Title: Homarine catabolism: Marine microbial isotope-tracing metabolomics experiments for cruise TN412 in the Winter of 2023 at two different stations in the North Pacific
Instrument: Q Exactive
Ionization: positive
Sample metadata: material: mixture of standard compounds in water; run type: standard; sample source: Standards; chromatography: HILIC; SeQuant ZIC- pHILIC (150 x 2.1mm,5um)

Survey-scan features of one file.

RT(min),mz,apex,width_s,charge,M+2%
3.71,581.219,3.9e5,17,1,-
3.83,114.092,4.7e5,63,-,-
3.85,253.106,7.1e5,31,-,-
3.85,274.091,2.9e5,29,-,-
3.94,252.109,4.8e7,32,1,1
3.94,136.062,1.4e7,31,1,-
3.96,137.059,2.6e5,32,-,-
3.96,119.036,2.6e5,29,-,-
4.09,213.073,9.7e5,15,-,-
4.09,105.055,6.8e5,14,-,-
4.11,191.091,3.4e5,14,-,-
4.31,265.004,3.4e5,308,-,-
4.43,128.954,1.0e6,109,-,-
4.51,85.029,3.2e5,23,-,-
4.60,92.037,1.2e6,305,-,-
4.76,96.089,4.7e5,177,-,-
4.78,113.116,4.9e6,604,-,-
4.80,137.046,3.5e6,18,1,-
4.92,272.970,2.4e5,304,-,-
5.13,232.154,4.0e7,54,1,1
5.13,114.092,5.1e5,126,-,-
5.19,85.029,3.6e5,33,-,-
5.30,431.100,2.7e5,23,-,-
5.33,83.061,1.1e6,327,-,-
5.33,92.037,1.1e6,132,-,-
5.34,136.062,1.1e8,21,1,-
5.34,119.035,7.1e5,19,1,-
5.36,137.059,1.9e6,20,1,-
5.36,386.042,9.4e5,21,-,-
5.36,521.097,4.3e5,16,1,-
5.48,256.264,2.7e5,230,1,-
5.54,112.112,6.4e7,603,-,-
5.57,118.065,1.5e6,125,-,-
5.68,136.048,9.8e5,20,1,-
5.68,115.064,8.2e5,21,-,-
5.68,364.047,4.5e5,22,-,-
5.69,114.066,7.3e7,20,1,-
5.69,227.125,2.2e6,15,1,-
5.75,172.884,3.4e5,13,-,-
5.94,96.089,4.1e5,11,-,-
5.95,136.994,1.0e6,26,1,-
6.05,128.954,4.5e5,10,-,-
6.09,96.089,4.0e5,15,-,-
6.23,124.087,3.5e5,215,1,-
6.24,338.342,1.4e6,327,1,-
6.24,128.954,4.4e5,57,-,-
6.35,114.092,4.8e5,49,-,-
6.41,250.988,5.0e6,1100,-,-
6.41,276.196,1.1e6,312,-,-
6.41,239.139,1.0e6,239,-,-
6.41,247.167,6.1e5,307,-,-
6.41,268.014,3.4e5,234,-,-
6.52,60.082,6.3e5,5,-,-
6.52,124.087,3.6e5,139,1,-
6.58,61.040,8.5e6,11,1,-
6.61,60.082,1.2e6,7,1,-
6.61,102.092,3.7e5,35,-,-
6.73,218.139,4.2e7,24,1,1
6.73,85.029,3.5e5,31,-,-
6.81,206.102,3.4e5,23,-,-
6.85,62.061,4.5e5,59,-,-
6.93,84.045,2.3e5,10,-,-
7.08,86.061,3.1e5,63,1,-
7.11,114.092,4.3e5,8,-,-
7.14,83.061,7.3e5,7,-,-
7.16,96.089,3.3e5,277,-,-
7.20,95.061,2.3e5,161,-,-
7.26,83.061,8.7e5,8,1,-
7.34,104.071,2.9e6,61,-,-
7.38,128.070,9.5e5,4,-,-
7.40,144.102,2.0e7,15,1,-
7.40,83.061,9.2e5,6,-,-
7.46,118.065,1.4e6,11,-,-
7.48,128.070,2.7e6,5,1,-
7.51,503.119,2.9e5,10,-,-
7.52,128.070,3.0e6,8,1,-
7.54,127.073,1.4e8,13,1,-
7.54,338.161,4.7e5,13,-,-
7.55,184.064,6.2e7,13,1,4
7.55,206.046,5.5e6,16,1,5
7.55,310.129,5.3e6,10,1,5
7.55,377.053,7.3e5,15,-,-
7.55,85.051,7.2e5,13,-,-
7.55,222.020,6.8e5,18,-,-
7.55,242.117,4.3e5,9,-,-
7.55,185.063,3.3e5,15,-,-
7.55,287.164,2.8e5,8,-,-
7.55,340.155,2.7e5,14,-,-
7.55,91.055,2.4e5,101,-,-
7.57,104.107,2.6e6,13,1,-
7.57,389.102,1.3e6,10,1,10
7.57,229.122,1.0e6,14,-,-
7.57,287.127,6.2e5,15,-,-
7.57,417.134,5.1e5,15,-,-
7.57,245.117,2.8e5,13,-,-
7.64,92.037,9.4e5,141,-,-
7.69,102.055,4.9e6,44,1,-
7.69,84.045,4.0e6,44,-,-
7.69,118.065,1.4e6,12,-,-
7.71,147.003,4.5e5,56,-,-
